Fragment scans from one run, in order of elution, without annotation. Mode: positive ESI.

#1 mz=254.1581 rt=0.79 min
mz:120.0866 int:16; mz:195.1153 int:100; mz:212.0161 int:27;
mz:219.0600 int:8; mz:219.2131 int:23; mz:236.0752 int:18;
mz:237.1349 int:22

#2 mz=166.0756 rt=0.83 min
mz:120.0821 int:100; mz:121.0848 int:7; mz:131.0508 int:4;
mz:149.0617 int:5

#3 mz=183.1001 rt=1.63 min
mz:97.9706 int:5; mz:98.9662 int:7; mz:110.0725 int:7;
mz:113.9617 int:6; mz:123.0815 int:4; mz:129.9555 int:4;
mz:141.0586 int:5; mz:141.9584 int:31; mz:143.0652 int:8;
mz:155.0291 int:7; mz:155.1117 int:4; mz:156.1115 int:4;
mz:159.9659 int:35; mz:160.9626 int:4; mz:165.0948 int:6;
mz:166.0952 int:7; mz:177.9794 int:6; mz:183.0989 int:100

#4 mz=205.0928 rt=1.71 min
mz:132.0781 int:7; mz:144.0790 int:4; mz:146.0586 int:12;
mz:159.0931 int:3; mz:170.0440 int:2; mz:188.0714 int:100;
mz:189.0767 int:7; mz:205.0967 int:22

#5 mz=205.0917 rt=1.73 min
mz:146.0590 int:8; mz:147.0661 int:2; mz:159.0895 int:6;
mz:170.0532 int:2; mz:188.0700 int:100; mz:189.0719 int:12

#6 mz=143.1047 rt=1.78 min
mz:90.9490 int:14; mz:97.0985 int:11; mz:125.0680 int:12;
mz:125.0979 int:24; mz:126.0926 int:18; mz:126.1038 int:15;
mz:143.1053 int:100

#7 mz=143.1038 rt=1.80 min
mz:97.0992 int:6; mz:107.0876 int:17; mz:125.0964 int:40;
mz:126.0965 int:6; mz:143.1048 int:100

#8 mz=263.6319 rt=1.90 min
mz:84.0441 int:78; mz:86.0949 int:28; mz:111.0685 int:21;
mz:137.0607 int:20; mz:141.0570 int:17; mz:143.1155 int:30;
mz:156.0793 int:15; mz:157.1314 int:35; mz:168.0567 int:16;
mz:169.0613 int:44; mz:203.0981 int:18; mz:209.1011 int:16;
mz:227.1106 int:100; mz:228.1237 int:18; mz:234.1278 int:26;
mz:244.1610 int:23; mz:251.1510 int:33; mz:254.1520 int:28

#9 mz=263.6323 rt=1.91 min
mz:84.0433 int:48; mz:86.0979 int:24; mz:91.0582 int:17;
mz:110.0707 int:65; mz:111.0753 int:10; mz:113.0703 int:9;
mz:157.1318 int:7; mz:169.0219 int:11; mz:169.0618 int:28;
mz:170.0707 int:9; mz:203.0887 int:8; mz:219.1107 int:8;
mz:227.1127 int:100; mz:228.1157 int:8; mz:244.1654 int:23;
mz:251.1488 int:19; mz:254.1498 int:13; mz:255.1265 int:7

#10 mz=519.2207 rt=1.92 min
mz:102.0304 int:12; mz:148.0604 int:21; mz:197.1264 int:20;
mz:215.1429 int:52; mz:225.1126 int:17; mz:241.0902 int:9;
mz:243.1356 int:12; mz:243.1545 int:10; mz:259.0925 int:26;
mz:277.1085 int:30; mz:278.0872 int:9; mz:278.1132 int:12;
mz:354.1580 int:11; mz:354.1873 int:14; mz:372.1268 int:10;
mz:372.1931 int:19; mz:393.1459 int:10; mz:519.2239 int:100

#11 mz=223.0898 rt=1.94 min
mz:97.9424 int:4; mz:127.0866 int:4; mz:141.9561 int:5;
mz:167.0793 int:2; mz:197.0878 int:4; mz:198.9564 int:3;
mz:202.1307 int:4; mz:204.9271 int:3; mz:207.1357 int:2;
mz:213.1580 int:3; mz:216.9719 int:3; mz:223.0922 int:100

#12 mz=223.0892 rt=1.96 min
mz:168.1108 int:4; mz:183.0993 int:3; mz:205.0771 int:2;
mz:223.0925 int:100

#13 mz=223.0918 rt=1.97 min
mz:77.8925 int:1; mz:85.0438 int:1; mz:101.0683 int:2;
mz:115.0882 int:3; mz:116.0912 int:3; mz:130.0500 int:7;
mz:141.9329 int:2; mz:163.1162 int:3; mz:173.1251 int:3;
mz:178.1207 int:4; mz:194.1906 int:1; mz:198.9746 int:2;
mz:201.1250 int:4; mz:205.0812 int:2; mz:214.1654 int:3;
mz:215.8961 int:1; mz:223.0933 int:100

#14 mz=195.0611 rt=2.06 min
mz:125.0918 int:11; mz:129.0087 int:12; mz:147.8135 int:5;
mz:155.0362 int:12; mz:170.9819 int:22; mz:179.0658 int:19;
mz:195.0615 int:100

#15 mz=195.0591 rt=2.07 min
mz:194.1150 int:22; mz:194.9907 int:4; mz:195.0613 int:100;
mz:195.1002 int:17

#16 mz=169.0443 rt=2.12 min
mz:93.0676 int:19; mz:97.0672 int:29; mz:107.0851 int:26;
mz:109.0664 int:30; mz:114.9639 int:17; mz:125.0972 int:24;
mz:149.9465 int:23; mz:151.0655 int:22; mz:169.0433 int:100

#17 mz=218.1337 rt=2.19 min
mz:125.0815 int:3; mz:126.0630 int:3; mz:126.1030 int:6;
mz:135.0014 int:4; mz:144.0789 int:9; mz:147.1185 int:5;
mz:155.0435 int:4; mz:165.0904 int:4; mz:173.0785 int:3;
mz:181.1236 int:5; mz:183.1022 int:100; mz:184.1064 int:25;
mz:199.1467 int:9; mz:200.1354 int:4; mz:201.1096 int:16;
mz:202.0650 int:5; mz:215.0583 int:3; mz:218.1356 int:10

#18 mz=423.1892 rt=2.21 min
mz:170.0889 int:3; mz:185.0790 int:3; mz:197.1367 int:3;
mz:204.0851 int:4; mz:205.0965 int:3; mz:223.0403 int:3;
mz:223.0940 int:100; mz:224.0963 int:11; mz:225.0703 int:6;
mz:225.1040 int:20; mz:231.0996 int:3; mz:253.1489 int:3;
mz:261.1289 int:3; mz:267.1144 int:4; mz:291.0803 int:3;
mz:296.1048 int:3; mz:330.1135 int:2; mz:363.0632 int:2

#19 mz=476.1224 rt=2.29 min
mz:129.0663 int:13; mz:130.0507 int:38; mz:163.0606 int:10;
mz:169.0463 int:20; mz:173.0921 int:20; mz:177.0349 int:25;
mz:183.1482 int:10; mz:184.0160 int:11; mz:197.1132 int:10;
mz:201.0206 int:82; mz:207.1082 int:10; mz:209.0860 int:15;
mz:213.0354 int:10; mz:227.0394 int:26; mz:231.0421 int:25;
mz:244.0652 int:37; mz:347.0904 int:100; mz:401.0981 int:27

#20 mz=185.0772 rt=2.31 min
mz:117.9798 int:17; mz:125.0570 int:15; mz:128.9504 int:10;
mz:143.9134 int:11; mz:153.0494 int:21; mz:154.0614 int:26;
mz:155.1098 int:13; mz:163.1115 int:13; mz:165.0923 int:29;
mz:166.0946 int:12; mz:167.0621 int:26; mz:169.0869 int:14;
mz:181.9476 int:15; mz:185.0806 int:100

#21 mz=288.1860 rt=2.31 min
mz:86.0942 int:35; mz:87.0967 int:14; mz:106.0502 int:11;
mz:118.0837 int:31; mz:129.0490 int:10; mz:132.1040 int:13;
mz:153.0825 int:9; mz:157.0938 int:21; mz:171.1145 int:70;
mz:175.1095 int:100; mz:195.1401 int:17; mz:214.9982 int:11;
mz:215.9791 int:11; mz:241.9903 int:11; mz:242.0372 int:11;
mz:243.0426 int:14; mz:260.2009 int:11; mz:286.1879 int:11

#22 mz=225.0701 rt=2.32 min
mz:104.9651 int:16; mz:109.0958 int:14; mz:167.0609 int:17;
mz:170.9976 int:12; mz:178.0523 int:17; mz:183.0586 int:18;
mz:189.0910 int:23; mz:197.0172 int:12; mz:207.0933 int:12;
mz:208.1384 int:12; mz:209.0777 int:22; mz:219.0752 int:19;
mz:223.2371 int:13; mz:225.0737 int:100

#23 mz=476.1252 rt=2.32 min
mz:102.0559 int:21; mz:130.0509 int:36; mz:171.0668 int:32;
mz:177.0242 int:23; mz:178.0684 int:42; mz:185.0819 int:19;
mz:201.0224 int:100; mz:201.1264 int:20; mz:233.1247 int:19;
mz:237.1168 int:30; mz:249.0945 int:21; mz:251.0926 int:26;
mz:259.0824 int:20; mz:281.0979 int:21; mz:327.0745 int:21;
mz:347.0915 int:99; mz:379.1242 int:21; mz:401.0927 int:33

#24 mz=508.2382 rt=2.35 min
mz:83.0637 int:21; mz:110.0713 int:34; mz:213.1161 int:28;
mz:227.1139 int:72; mz:251.1037 int:23; mz:256.1761 int:20;
mz:263.0864 int:29; mz:283.1338 int:22; mz:285.1669 int:26;
mz:292.1184 int:21; mz:363.1765 int:22; mz:386.0769 int:23;
mz:391.2115 int:100; mz:407.1426 int:19; mz:419.2080 int:68;
mz:441.1187 int:24; mz:493.2607 int:20; mz:506.1775 int:26

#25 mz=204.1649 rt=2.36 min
mz:112.0879 int:100; mz:158.1261 int:20; mz:169.0544 int:28;
mz:169.0890 int:31; mz:177.0982 int:32; mz:186.0777 int:18

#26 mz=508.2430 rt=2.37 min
mz:86.0982 int:10; mz:110.0677 int:27; mz:136.0700 int:14;
mz:176.0909 int:11; mz:209.0961 int:11; mz:233.1259 int:12;
mz:247.1200 int:10; mz:252.1270 int:12; mz:255.1168 int:9;
mz:267.1241 int:9; mz:281.1357 int:12; mz:283.1520 int:13;
mz:295.0988 int:17; mz:299.0878 int:9; mz:325.1411 int:11;
mz:347.1374 int:10; mz:437.2041 int:11; mz:508.2478 int:100

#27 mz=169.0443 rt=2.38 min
mz:93.0334 int:33; mz:95.0444 int:50; mz:105.0579 int:38;
mz:111.0391 int:39; mz:123.0782 int:37; mz:125.0607 int:100;
mz:137.0975 int:59; mz:142.0934 int:48; mz:151.0384 int:46;
mz:151.0741 int:33; mz:154.9669 int:48

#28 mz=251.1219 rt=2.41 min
mz:87.0471 int:76; mz:151.0841 int:35; mz:151.1066 int:65;
mz:174.0652 int:70; mz:176.0461 int:100; mz:188.0264 int:66;
mz:190.1267 int:73; mz:209.0726 int:83; mz:215.0555 int:73;
mz:215.1251 int:89; mz:249.1431 int:54

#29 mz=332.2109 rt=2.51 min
mz:97.0719 int:4; mz:159.0892 int:4; mz:161.0896 int:4;
mz:167.0748 int:7; mz:169.0669 int:6; mz:187.1464 int:18;
mz:188.1469 int:7; mz:215.1389 int:100; mz:217.1497 int:7;
mz:219.1335 int:47; mz:220.1331 int:5; mz:222.9388 int:4;
mz:239.2351 int:5; mz:291.1165 int:4; mz:295.1481 int:9;
mz:296.2056 int:6; mz:297.1838 int:5; mz:314.2078 int:15

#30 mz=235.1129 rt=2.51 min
mz:101.0592 int:12; mz:111.0479 int:4; mz:127.0363 int:8;
mz:129.0312 int:12; mz:155.0650 int:25; mz:173.0815 int:95;
mz:177.0023 int:9; mz:177.1021 int:4; mz:193.0830 int:10;
mz:201.1481 int:27; mz:205.0881 int:8; mz:205.1585 int:9;
mz:210.0522 int:9; mz:217.0080 int:10; mz:217.1054 int:100;
mz:218.1145 int:9; mz:219.0914 int:10; mz:219.9313 int:4

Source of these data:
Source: Mus musculus
MS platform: maXis
Preparation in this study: Mouse samples and SA113 culture extracts (EtOAc/CHCl3 or MeOH) analysed by LC-MS on a maXis qTOF instrument.
Group: G2
Study: Staphylococcus aureus SA113 - Mice atopic dermatitis experiments
